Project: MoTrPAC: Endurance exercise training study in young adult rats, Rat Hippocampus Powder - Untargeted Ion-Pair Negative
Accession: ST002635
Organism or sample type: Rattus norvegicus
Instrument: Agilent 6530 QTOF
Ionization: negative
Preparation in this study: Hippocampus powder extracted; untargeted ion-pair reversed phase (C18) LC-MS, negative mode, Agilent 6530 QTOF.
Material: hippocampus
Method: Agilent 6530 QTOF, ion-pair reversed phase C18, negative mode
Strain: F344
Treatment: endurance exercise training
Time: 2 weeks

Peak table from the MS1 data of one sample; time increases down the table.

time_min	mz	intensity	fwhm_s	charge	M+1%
13.14	687.046	1.5e3	9	-	-
13.14	877.057	1.5e3	10	-	-
13.14	599.025	1.4e3	5	-	-
13.14	583.030	1.3e3	30	-	-
13.14	639.040	1.3e3	19	-	-
13.14	853.055	1.3e3	9	-	-
13.14	385.270	1.3e3	6	-	-
13.14	591.039	1.2e3	20	-	-
13.14	457.182	1.1e3	7	-	-
13.14	614.029	1.0e3	9	-	-
13.14	652.039	1.0e3	7	-	-
13.16	356.172	3.5e3	7	-	-
13.16	378.154	3.0e3	7	-	-
13.16	293.176	2.5e3	6	-	-
13.16	375.179	2.5e3	5	-	-
13.16	655.047	1.8e3	10	-	-
13.16	727.028	1.7e3	7	1	56
13.16	771.040	1.7e3	4	-	-
13.16	671.035	1.6e3	4	-	-
13.16	779.039	1.5e3	13	-	-
13.16	741.036	1.5e3	10	-	-
13.16	885.037	1.5e3	11	-	-
13.16	763.054	1.4e3	13	-	-
13.16	795.030	1.3e3	9	-	-
13.16	605.035	1.3e3	8	-	-
13.16	617.037	1.2e3	9	-	-
13.16	579.023	1.1e3	4	-	-
13.16	636.019	1.1e3	16	-	-
13.16	535.023	9.6e2	14	-	-
13.18	829.048	1.5e3	7	-	-
13.18	871.036	1.2e3	7	-	-
13.18	621.028	1.1e3	13	-	-
13.18	537.025	9.5e2	13	-	-
13.18	989.060	9.4e2	12	-	-
13.19	835.037	1.4e3	16	-	-
13.19	961.059	1.1e3	53	-	-
13.19	760.048	9.5e2	8	-	-
13.21	677.036	1.9e3	20	-	-
13.21	693.040	1.8e3	18	-	-
13.21	769.044	1.7e3	16	-	-
13.21	919.042	1.7e3	19	-	-
13.21	613.033	1.6e3	9	-	-
13.21	673.047	1.5e3	16	-	-
13.21	553.021	1.4e3	13	-	-
13.21	547.020	1.2e3	9	-	-
13.21	561.028	1.2e3	15	-	-
13.21	519.024	1.2e3	16	-	-
13.21	646.036	1.1e3	20	-	-
13.21	863.046	1.1e3	16	-	-
13.21	563.035	1.1e3	18	-	-
13.21	905.047	1.1e3	9	-	-
13.21	849.043	1.1e3	16	-	-
13.21	704.044	1.0e3	11	-	-
13.21	782.035	1.0e3	7	-	-
13.21	505.013	9.5e2	15	-	-
13.23	719.050	1.9e3	11	-	-
13.23	647.037	1.8e3	18	-	-
13.23	132.923	1.8e3	17	-	-
13.23	577.039	1.5e3	14	-	-
13.23	793.044	1.5e3	9	-	-
13.23	399.323	1.3e3	30	-	-
13.23	923.043	1.1e3	20	-	-
13.23	576.036	1.1e3	7	-	-
13.23	945.051	9.3e2	15	-	-
13.24	623.030	1.9e3	34	-	-
13.24	801.034	1.6e3	9	-	-
13.24	583.036	1.6e3	8	-	-
13.24	605.028	1.5e3	15	1	50
13.24	891.052	1.1e3	8	-	-
13.24	664.050	1.0e3	15	-	-
13.24	929.060	9.7e2	7	-	-
13.26	895.052	1.8e3	19	-	-
13.26	593.027	1.6e3	19	-	-
13.26	931.048	1.3e3	40	-	-
13.26	859.049	1.3e3	22	-	-
13.26	887.042	1.2e3	11	-	-
13.26	682.033	1.2e3	9	-	-
13.26	909.043	1.1e3	10	-	-
13.26	575.024	1.1e3	10	-	-
13.26	650.034	1.1e3	11	-	-
13.26	937.056	1.1e3	10	-	-
13.26	648.031	1.0e3	10	-	-
13.26	890.059	9.6e2	10	-	-
13.26	726.046	9.4e2	6	-	-
13.28	619.029	1.8e3	40	-	-
13.28	609.037	1.6e3	24	-	-
13.28	738.040	1.6e3	8	-	-
13.28	887.059	1.4e3	8	-	-
13.28	825.049	1.4e3	15	-	-
13.28	638.030	1.1e3	12	-	-
13.28	933.054	1.1e3	6	-	-
13.28	786.042	1.1e3	14	-	-
13.28	985.005	1.0e3	7	-	-
13.28	712.036	9.7e2	7	-	-
13.29	741.042	2.0e3	29	-	-
13.29	581.031	1.2e3	15	-	-
13.29	826.028	1.1e3	20	-	-
13.29	547.030	1.0e3	6	-	-
13.29	714.043	1.0e3	6	-	-
13.29	656.053	1.0e3	15	-	-
13.31	679.044	1.9e3	13	-	-
13.31	659.039	1.8e3	33	-	-
13.31	963.057	1.2e3	42	-	-
13.31	830.061	1.2e3	13	-	-
13.31	901.047	1.1e3	13	-	-
13.31	999.046	1.1e3	9	-	-
13.31	515.023	9.7e2	10	-	-
13.31	955.062	9.7e2	18	-	-
13.33	749.054	2.0e3	10	-	-
13.33	869.051	1.8e3	24	-	-
13.33	731.052	1.8e3	15	-	-
13.33	821.040	1.8e3	15	-	-
13.33	816.058	9.9e2	8	-	-
13.33	533.028	9.6e2	9	-	-
13.34	717.039	1.6e3	16	-	-
13.34	891.041	1.2e3	7	-	-
13.34	690.037	1.0e3	6	-	-
13.36	641.036	1.7e3	28	-	-
13.36	881.045	1.5e3	20	-	-
13.36	569.022	1.5e3	35	-	-
13.36	722.036	1.3e3	8	-	-
13.36	790.038	1.3e3	19	-	-
13.36	900.061	1.2e3	13	-	-
13.36	630.031	1.1e3	19	-	-
13.36	967.067	1.1e3	19	-	-
13.38	733.045	2.5e3	19	-	-
13.38	843.047	1.9e3	22	-	-
13.38	859.039	1.7e3	12	1	40
13.38	732.044	1.4e3	6	-	-
13.38	957.051	1.4e3	12	-	-
13.38	577.027	1.3e3	17	-	-
13.38	967.052	1.1e3	25	-	-
13.38	947.042	1.0e3	6	-	-
13.38	959.059	9.9e2	14	-	-
13.39	739.043	2.8e3	30	-	-
13.39	709.038	2.3e3	35	-	-
13.39	773.041	2.1e3	29	-	-
13.39	631.026	1.9e3	37	-	-
13.39	607.031	1.4e3	38	-	-
13.39	702.043	1.4e3	12	-	-
13.39	897.051	1.3e3	15	-	-
13.39	545.027	1.1e3	5	-	-
13.39	698.049	1.1e3	8	-	-
13.39	402.298	1.0e3	19	-	-
13.39	975.063	9.4e2	10	-	-
13.41	797.057	1.9e3	15	-	-
13.41	861.054	1.7e3	15	-	-
13.41	611.034	1.7e3	29	-	-
13.41	613.028	1.6e3	20	-	-
13.41	692.045	1.6e3	10	-	-
13.41	579.022	1.5e3	16	-	-
13.41	1122.997	1.2e3	34	-	-
13.41	585.021	1.2e3	12	-	-
13.41	660.040	1.1e3	28	-	-
13.41	513.998	1.0e3	16	-	-
13.43	458.239	2.4e3	6	-	-
13.43	669.032	2.3e3	43	-	-
13.43	781.043	2.3e3	37	-	-
13.43	693.031	2.1e3	19	-	-
13.43	903.051	1.5e3	48	-	-
13.43	449.149	1.4e3	5	-	-
13.43	511.018	1.3e3	36	-	-
13.43	573.030	1.2e3	15	-	-
13.43	818.053	1.2e3	18	-	-
13.43	596.017	1.2e3	6	-	-
13.43	923.062	1.1e3	9	-	-
13.44	803.046	2.5e3	24	-	-
13.44	707.040	2.4e3	43	-	-
13.44	633.032	2.3e3	47	-	-
13.44	721.041	2.3e3	39	-	-
13.44	655.035	2.2e3	27	1	59
13.44	661.034	2.1e3	12	1	50
13.44	687.036	2.1e3	33	-	-
13.44	731.036	2.1e3	35	-	-
13.44	679.035	2.0e3	31	-	-
13.44	639.028	2.0e3	13	-	-
13.44	514.285	1.9e3	7	-	-
13.44	703.044	1.8e3	37	-	-
13.44	673.040	1.8e3	18	-	-
13.44	917.052	1.7e3	19	-	-
13.44	635.029	1.7e3	28	-	-
13.44	885.052	1.6e3	19	-	-
13.44	913.055	1.6e3	32	-	-
13.44	949.058	1.4e3	18	-	-
13.44	547.018	1.3e3	12	-	-
13.44	933.062	1.3e3	11	-	-
13.44	387.026	1.3e3	92	-	-
13.44	943.063	1.2e3	7	-	-
13.44	876.060	1.1e3	7	-	-
13.44	870.067	9.3e2	11	-	-
13.46	555.353	3.3e3	7	1	34
13.46	316.921	2.9e3	13	-	-
13.46	701.033	2.4e3	43	-	-
13.46	835.049	2.4e3	31	-	-
13.46	691.040	2.3e3	37	-	-
13.46	775.038	2.2e3	27	-	-
13.46	695.038	2.2e3	50	-	-
13.46	871.057	2.1e3	30	-	-
13.46	855.052	2.0e3	49	-	-
13.46	688.046	1.9e3	22	-	-
13.46	723.049	1.9e3	10	-	-
13.46	901.059	1.8e3	31	-	-
13.46	877.057	1.7e3	13	1	67
13.46	649.031	1.6e3	35	-	-
13.46	714.034	1.6e3	15	-	-
13.46	808.045	1.5e3	26	-	-
13.46	609.030	1.5e3	6	-	-
13.46	668.023	1.4e3	7	-	-
13.46	909.061	1.4e3	48	-	-
13.46	955.075	1.2e3	11	-	-
13.46	549.017	1.0e3	14	-	-
13.46	612.039	1.0e3	10	-	-
13.48	767.042	2.6e3	33	1	50
13.48	741.041	2.6e3	31	1	66
13.48	819.047	2.5e3	23	-	-
13.48	651.035	2.5e3	25	1	53
13.48	709.033	2.5e3	31	1	61
13.48	771.045	2.5e3	43	-	-
13.48	747.045	2.4e3	25	-	-
13.48	665.040	2.3e3	29	1	54
13.48	689.038	2.2e3	55	-	-
13.48	817.047	2.2e3	25	-	-
13.48	587.019	2.1e3	17	1	43
13.48	821.052	2.1e3	31	-	-
13.48	645.030	2.0e3	34	1	56
13.48	601.030	1.8e3	40	-	-
13.48	881.060	1.8e3	18	-	-
13.48	629.031	1.7e3	38	-	-
13.48	899.056	1.6e3	23	-	-
13.48	925.061	1.5e3	35	-	-
13.48	710.048	1.5e3	15	-	-
13.48	937.069	1.4e3	6	-	-
13.48	947.079	1.3e3	27	-	-
13.48	557.017	1.2e3	9	-	-
13.48	894.065	1.1e3	16	-	-
13.48	820.065	1.0e3	9	-	-
13.48	610.033	9.5e2	9	-	-
13.49	797.047	2.4e3	49	-	-
13.49	675.034	2.4e3	48	-	-
13.49	755.045	2.4e3	44	1	59
13.49	825.045	2.4e3	10	-	-
13.49	839.050	2.3e3	50	-	-
13.49	665.028	2.3e3	24	-	-
13.49	833.050	2.3e3	42	-	-
13.49	683.032	2.3e3	20	-	-
13.49	823.049	2.3e3	42	-	-
13.49	783.051	2.3e3	26	-	-
13.49	697.037	2.2e3	27	1	70
13.49	867.054	2.1e3	15	-	-
13.49	793.043	2.1e3	19	-	-
13.49	851.054	2.1e3	32	-	-
13.49	853.043	2.1e3	21	-	-
13.49	663.034	2.1e3	35	-	-
13.49	627.031	2.0e3	53	-	-
13.49	671.037	1.9e3	26	-	-
13.49	703.034	1.9e3	29	-	-
13.49	911.057	1.9e3	16	-	-
13.49	865.056	1.9e3	32	-	-
13.49	722.052	1.8e3	6	-	-
13.49	889.053	1.8e3	15	-	-
13.49	738.043	1.6e3	6	-	-
13.49	591.026	1.5e3	31	-	-
13.49	850.062	1.5e3	11	-	-
13.49	730.041	1.5e3	25	-	-
13.49	581.016	1.5e3	15	-	-
13.49	554.008	1.4e3	21	-	-
13.49	718.046	1.4e3	17	-	-
13.49	545.016	1.4e3	4	-	-
13.49	744.048	1.3e3	5	-	-
13.49	959.061	1.2e3	5	-	-
13.49	650.020	1.1e3	4	-	-
13.49	830.050	1.0e3	14	-	-
13.49	662.049	1.0e3	9	-	-
13.49	505.008	1.0e3	6	-	-
13.49	644.042	9.9e2	17	-	-
13.51	763.038	2.7e3	32	-	-
13.51	775.044	2.7e3	28	-	-
13.51	765.042	2.5e3	42	-	-
13.51	785.051	2.4e3	27	-	-
13.51	825.054	2.4e3	30	-	-
13.51	809.045	2.2e3	49	-	-
13.51	683.045	2.1e3	25	-	-
13.51	725.041	2.1e3	14	-	-
13.51	861.046	2.0e3	27	-	-
13.51	681.032	1.8e3	36	-	-
13.51	875.050	1.8e3	55	-	-
13.51	694.043	1.7e3	17	-	-
13.51	551.026	1.6e3	6	-	-
13.51	625.033	1.5e3	25	-	-
13.51	660.036	1.3e3	20	-	-
13.51	575.028	1.3e3	33	-	-
13.51	864.052	1.3e3	7	-	-
13.51	975.067	9.6e2	11	-	-
13.53	737.044	2.7e3	21	1	59
13.53	815.040	2.6e3	19	-	-
13.53	761.042	2.5e3	57	-	-
13.53	773.047	2.3e3	25	-	-
13.53	799.048	2.1e3	36	-	-
13.53	657.037	2.1e3	47	-	-
13.53	685.039	1.9e3	46	-	-
13.53	655.022	1.7e3	8	-	-
13.53	897.050	1.6e3	17	1	72
13.53	621.032	1.5e3	16	-	-
13.53	613.021	1.5e3	22	-	-
13.53	939.061	1.3e3	19	-	-
13.53	929.056	1.3e3	27	-	-
13.53	965.054	1.3e3	12	-	-
13.53	935.066	1.2e3	27	-	-
13.53	555.011	1.2e3	33	-	-
13.54	777.041	2.6e3	45	-	-
13.54	769.044	2.5e3	36	1	67
13.54	719.040	2.4e3	9	1	58
13.54	735.036	2.3e3	24	1	61
13.54	743.043	2.3e3	34	-	-
13.54	827.047	2.3e3	37	-	-
13.54	757.045	2.2e3	30	-	-
13.54	843.055	2.2e3	35	1	50
13.54	849.055	1.9e3	25	-	-
13.54	667.027	1.9e3	15	1	63
13.54	859.053	1.8e3	37	-	-
13.54	728.032	1.6e3	13	-	-
13.54	628.038	1.4e3	11	-	-
13.54	927.057	1.3e3	30	-	-
13.54	921.059	1.3e3	29	-	-
13.54	886.074	1.1e3	11	-	-
13.54	589.021	1.1e3	14	-	-
13.56	727.034	3.4e3	36	1	49
13.56	771.054	2.9e3	13	-	-
13.56	868.065	2.6e3	65	-	-
13.56	715.040	2.6e3	42	1	54
13.56	753.044	2.5e3	16	-	-
13.56	759.042	2.4e3	47	-	-
13.56	705.041	2.2e3	34	-	-
13.56	673.030	2.1e3	15	-	-
13.56	883.057	2.1e3	45	-	-
13.56	532.112	1.9e3	8	-	-
13.56	822.054	1.7e3	46	-	-
13.56	891.061	1.7e3	27	-	-
13.56	700.050	1.6e3	10	-	-
13.56	826.040	1.6e3	17	-	-
13.56	718.029	1.5e3	12	-	-
13.56	664.031	1.4e3	7	-	-
13.56	836.057	1.3e3	22	-	-
13.56	632.032	1.2e3	9	-	-
13.56	923.047	1.2e3	16	-	-
13.56	951.064	1.2e3	19	-	-
13.56	943.042	1.1e3	8	-	-
13.56	626.046	1.1e3	4	-	-
13.58	787.043	3.2e3	24	-	-
13.58	869.060	2.8e3	20	1	48
13.58	807.048	2.6e3	35	-	-
13.58	841.049	2.5e3	35	-	-
13.58	745.038	2.5e3	44	-	-
13.58	789.048	2.4e3	36	-	-
13.58	510.130	2.4e3	6	-	-
13.58	811.046	2.2e3	44	1	70
13.58	693.042	2.0e3	13	-	-
13.58	740.052	1.8e3	12	-	-
13.58	746.050	1.8e3	21	-	-
13.58	895.053	1.5e3	13	-	-
13.58	682.029	1.5e3	19	-	-
13.58	597.020	1.4e3	18	-	-
13.58	905.062	1.4e3	25	-	-
13.58	923.070	1.4e3	22	-	-
13.58	892.049	1.1e3	12	-	-
13.58	957.049	1.1e3	5	-	-
13.59	837.054	2.6e3	49	-	-
13.59	801.045	2.5e3	21	-	-
13.59	749.042	2.4e3	26	1	60
13.59	815.048	2.2e3	52	-	-
13.59	848.059	1.6e3	21	-	-
13.59	782.057	1.6e3	15	-	-
13.59	708.045	1.6e3	33	-	-
13.59	778.058	1.4e3	8	-	-
13.59	734.041	1.4e3	20	-	-
13.59	686.045	1.3e3	28	-	-
13.59	684.040	1.2e3	28	-	-
13.59	846.055	1.1e3	15	-	-
13.59	591.014	1.1e3	15	-	-
13.59	610.018	1.0e3	10	-	-
13.61	747.038	3.0e3	25	-	-
13.61	713.032	2.4e3	41	-	-
13.61	819.060	2.3e3	15	-	-
13.61	737.035	2.1e3	22	-	-
13.61	702.061	2.1e3	8	-	-
13.61	853.054	2.0e3	30	-	-
13.61	869.069	2.0e3	10	-	-
13.61	744.039	1.7e3	10	-	-
13.61	903.067	1.7e3	18	-	-
13.61	818.048	1.6e3	6	-	-
13.61	766.056	1.6e3	24	-	-
13.61	850.051	1.5e3	7	-	-
13.61	678.045	1.4e3	15	-	-
13.61	858.062	1.4e3	29	-	-
13.61	742.051	1.4e3	25	-	-
13.61	911.046	1.3e3	8	-	-
13.61	937.053	1.3e3	14	-	-
13.61	656.043	1.1e3	15	-	-
13.61	617.086	1.1e3	8	-	-
13.61	603.034	1.0e3	8	-	-
